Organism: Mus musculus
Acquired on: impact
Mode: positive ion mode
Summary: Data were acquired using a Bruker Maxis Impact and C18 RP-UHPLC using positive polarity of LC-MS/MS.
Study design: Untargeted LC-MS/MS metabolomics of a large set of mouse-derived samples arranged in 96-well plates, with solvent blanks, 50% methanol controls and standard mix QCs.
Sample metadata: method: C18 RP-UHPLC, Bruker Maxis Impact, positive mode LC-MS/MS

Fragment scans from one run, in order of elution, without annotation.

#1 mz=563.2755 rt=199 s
strong (>30%): 120.0854 136.0810 207.1218 329.1646
medium (5-30%): 121.0884 137.0842 182.0891 208.1246 235.1180 283.1565 330.1674
weak (<5%): 103.0584 119.0540 165.0610 183.0926 236.1206 284.1599 311.1525 337.1702 382.1930 502.2201

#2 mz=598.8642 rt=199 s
strong (>30%): 110.0755 129.1073 130.0551 147.0820 216.1434 226.1291 269.1725 315.2168
medium (5-30%): 70.0677 136.0814 169.1413 183.1564 207.1333 235.1297 247.1194 297.2044 354.2303 369.2673 425.2720 428.3067 497.2699 524.3407

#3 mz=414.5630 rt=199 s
strong (>30%): 84.0839 86.1000 110.0748 120.0842 129.1071 217.0920 263.1508
medium (5-30%): 70.0693 84.0479 88.0428 102.0595 131.1235 136.0443 136.0807 159.0970 166.0691 176.1246 181.0692 226.0929 226.1297 235.1273 244.1384

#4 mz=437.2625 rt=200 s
strong (>30%): 136.0820
medium (5-30%): 119.0546 137.0852 146.1244 147.0510 181.1062 197.1384 202.0963 256.1785 257.1637
weak (<5%): 84.0483 86.1005 91.0584 101.0754 164.0790 182.1090 196.1546 225.1342 258.0888 274.1909 275.1167 292.1444

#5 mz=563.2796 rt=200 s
strong (>30%): 120.0864 136.0821 207.1235 329.1674
medium (5-30%): 121.0894 137.0859 182.0901 183.1587 208.1264 211.1544 235.1199 283.1583 300.2079 330.1706
weak (<5%): 110.0769 129.1072 165.0627 203.1492 235.1564 236.1222 284.1618 311.1555

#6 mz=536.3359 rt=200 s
strong (>30%): 86.1003 131.1239 136.0821 225.1346 242.1622 295.1810
medium (5-30%): 84.0486 120.0878 129.1083 132.1082 132.1269 137.0861 185.1749 197.1384 208.1071 214.1646 226.1327 243.1642 246.1384 247.1202 264.1478 405.2353

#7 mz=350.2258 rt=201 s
strong (>30%): 120.0863 188.0799
medium (5-30%): 84.0854 103.0581 121.0889 129.1087 146.0661 159.1000 191.1281
weak (<5%): 72.0838 84.0485 86.1014 110.0749 112.0821 115.0927 130.0675 132.0875 136.0821 144.0872 170.0677 205.1106 253.1790

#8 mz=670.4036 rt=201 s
strong (>30%): 129.1080 198.1343 200.1130 201.0975 216.1089 216.1449 218.1247 226.1300 303.1461 354.2320 370.7377 425.2738 524.3455 530.3206 632.4066 632.9084 643.4106
medium (5-30%): 70.0684 84.0483 497.2727 627.3792 644.4131

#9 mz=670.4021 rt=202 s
strong (>30%): 70.0684 84.0478 129.1078 198.1332 200.1123 201.0965 216.1082 216.1445 218.1241 226.1293 303.1446 354.2312 370.7376 425.2728 524.3441 530.3196 632.4053 632.9064 643.4085
medium (5-30%): 183.1582 512.3090 627.3771

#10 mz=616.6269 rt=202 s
strong (>30%): 129.1080 200.1124 201.0968 216.1437 226.1290 315.2177 428.3089
medium (5-30%): 70.0680 84.0482 169.1408 183.1577 198.1341 218.1232 233.1396 297.2061 354.2330 369.2681 425.2730 497.2712 524.3431 540.0320 574.3901

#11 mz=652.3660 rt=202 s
strong (>30%): 211.1540 279.1475
medium (5-30%): 70.0683 110.0757 129.1085 136.0821 183.1579 215.1490 233.1391 261.1360 280.1504 374.2255 442.2180 539.2764 652.3664
weak (<5%): 86.1000 197.1380 212.1575 243.1461 356.2130 375.2306 443.2206

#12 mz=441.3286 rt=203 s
strong (>30%): 183.1578 211.1542
medium (5-30%): 70.0684 86.1003 184.1609 199.1906 212.1570 231.1820
weak (<5%): 84.0840 110.0738 120.0856 129.1079 136.0818 143.1223 159.0995 185.1724 227.1862 229.1647 232.1829 324.2433 326.2227 441.3273

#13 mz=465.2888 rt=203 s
strong (>30%): 136.0800
medium (5-30%): 86.0989 137.0835 193.1041 295.1760
weak (<5%): 91.0573 110.0741 119.0532 120.0847 129.1064 132.1064 143.1230 171.1180 172.1219 194.1076 221.0995 233.1372 296.1769 334.1889

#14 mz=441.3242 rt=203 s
strong (>30%): 183.1556 211.1503
medium (5-30%): 70.0677 84.0832 86.0989 110.0761 120.0844 129.1063 136.0795 143.1227 159.0972 184.1594 199.1879 229.1597 231.1792 324.2415
weak (<5%): 166.0944 185.1704 212.1551 227.1835 326.2172 441.3244

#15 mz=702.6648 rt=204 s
strong (>30%): 130.0541 147.0813 173.1346 201.1305 226.1271 354.2270
medium (5-30%): 70.0674 84.0469 129.1062 169.1391 183.1555 198.1309 216.1062 216.1410 357.2250 425.2670 470.7947 503.2657 524.3387 621.3953 631.3647 643.4009

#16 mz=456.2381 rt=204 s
strong (>30%): 110.0742 129.1063 136.0798
medium (5-30%): 84.0837 86.0993 120.0840 137.0818 158.0988 159.0975 167.0869 173.1347 175.1253 185.0997 226.1642 233.1352 235.1516 240.1438 249.1075 256.1544 266.1361 284.1494 437.2664

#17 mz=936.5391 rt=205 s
strong (>30%): 781.9865 936.5393
medium (5-30%): 129.1049 147.0792 173.1322 201.1285 226.1241 354.2232 357.2222 425.2613 503.2588 524.3318 730.4279 732.4517 732.9531 733.4536 782.4869 782.9882 843.5154 844.5181 884.4847 884.9890

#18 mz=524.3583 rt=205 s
strong (>30%): 169.1373 197.1331
medium (5-30%): 70.0667 86.0977 116.0729 120.0828 129.1045 136.0777 170.1411 185.1689 198.1358 211.1499 213.1649 215.1438 310.2211 312.1991
weak (<5%): 186.1724 214.1672 249.1642 311.2198 313.2019 409.2911

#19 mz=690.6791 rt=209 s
strong (>30%): 331.1620 380.1733 428.2159
medium (5-30%): 120.0803 195.1128 217.0827 226.1195 269.1075 278.1512 296.1630 323.1737 363.1767 380.6767 395.2321 397.1653 429.2155 485.2422 485.7424 623.8089 673.3443 682.3552 682.8538

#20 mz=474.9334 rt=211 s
strong (>30%): 120.0787 129.0998 130.0479 136.0739 147.0739
medium (5-30%): 70.0641 84.0430 84.0795 86.0952 110.0685 121.0823 152.1407 181.1311 183.1470 200.1364 207.1099 226.1166 244.1262 254.1478 313.1468 331.1579 444.2459

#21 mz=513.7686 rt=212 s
strong (>30%): 136.0735 156.0747 217.1310 337.2198
medium (5-30%): 70.0640 110.0695 120.0787 137.0768 155.0795 183.1470 218.1336 235.1417 240.1681 245.1259 252.1314 263.1357 269.1582 338.2228 365.2149 366.2110 423.2309
weak (<5%): 424.2337

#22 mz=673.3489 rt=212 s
strong (>30%): 259.1258
medium (5-30%): 70.0644 86.0947 110.0694 120.0782 129.1002 136.0741 162.0751 173.1265 201.1210 215.1362 217.1309 226.1152 243.1303 245.1258 260.1299 263.1378 268.1623 406.1913 503.2438
weak (<5%): 171.1103 504.2443

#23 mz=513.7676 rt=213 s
strong (>30%): 136.0732 155.0792 156.0745 217.1304
medium (5-30%): 70.0641 110.0695 120.0781 137.0759 157.0772 183.1465 218.1333 235.1406 240.1670 245.1246 252.1307 269.1577 337.2187 338.2228 365.2140 366.2102 423.2296
weak (<5%): 127.0839

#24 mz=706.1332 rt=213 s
strong (>30%): 144.0632 161.0895 173.1251 226.1151
medium (5-30%): 70.0640 84.0431 86.0944 129.1002 145.0653 147.0727 169.1314 183.1464 197.1257 198.1211 201.1210 216.0946 216.1308 233.1243 354.2084 425.2458 470.7705 524.3122

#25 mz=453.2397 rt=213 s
strong (>30%): 84.0790 86.0943 110.0689 120.0784 129.0997 136.0726 157.0589 175.1156 181.0583 200.1363 216.0955 221.1267 244.0877 253.1631 288.1996 305.1560 322.1830 435.2653
medium (5-30%): 102.0518 112.0852 188.0677 199.0715

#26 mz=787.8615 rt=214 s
strong (>30%): 203.0998 299.1349 327.1308
medium (5-30%): 86.0958 129.1008 136.0731 183.1468 204.1025 211.1412 268.1624 274.1358 300.1376 328.1342 369.2087 426.1971 497.2652 660.3243
weak (<5%): 70.0641 120.0785 230.1103 287.1301 427.1999

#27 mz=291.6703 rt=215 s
strong (>30%): 120.0786 253.1626
medium (5-30%): 70.0645 86.0950 103.0524 112.0848 121.0819 185.1009 194.1147 211.1419 254.1654 259.1520 270.1892
weak (<5%): 115.0851 138.0619 143.0788 157.1063 166.0839 175.1164 183.1466 217.1297 236.1360

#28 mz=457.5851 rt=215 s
strong (>30%): 86.0940 129.0998 136.0736
medium (5-30%): 70.0639 72.0795 84.0798 110.0700 120.0776 130.1023 141.1000 144.0631 159.0899 185.1629 189.0856 199.0682 201.1208 217.0783 229.1164 247.1427 251.0993 292.1618 314.0922

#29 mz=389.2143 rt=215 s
strong (>30%): 130.0624 159.0891 170.0578
medium (5-30%): 86.0949 132.0786 136.0733 142.0626 144.0779 146.1172 158.0936 160.0916 171.0622 185.1037 197.1247 213.0989 215.1381 230.1264
weak (<5%): 120.0795 187.0840 196.1428 241.0964 256.1641

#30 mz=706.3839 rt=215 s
strong (>30%): 86.0947 120.0790 129.0998 136.0730 144.0632 161.0898 173.1255 201.1201 226.1147
medium (5-30%): 70.0643 84.0793 110.0699 130.0464 147.0729 159.0898 183.1470 212.1004 216.0956 216.1318 227.0986 233.1256 425.2448
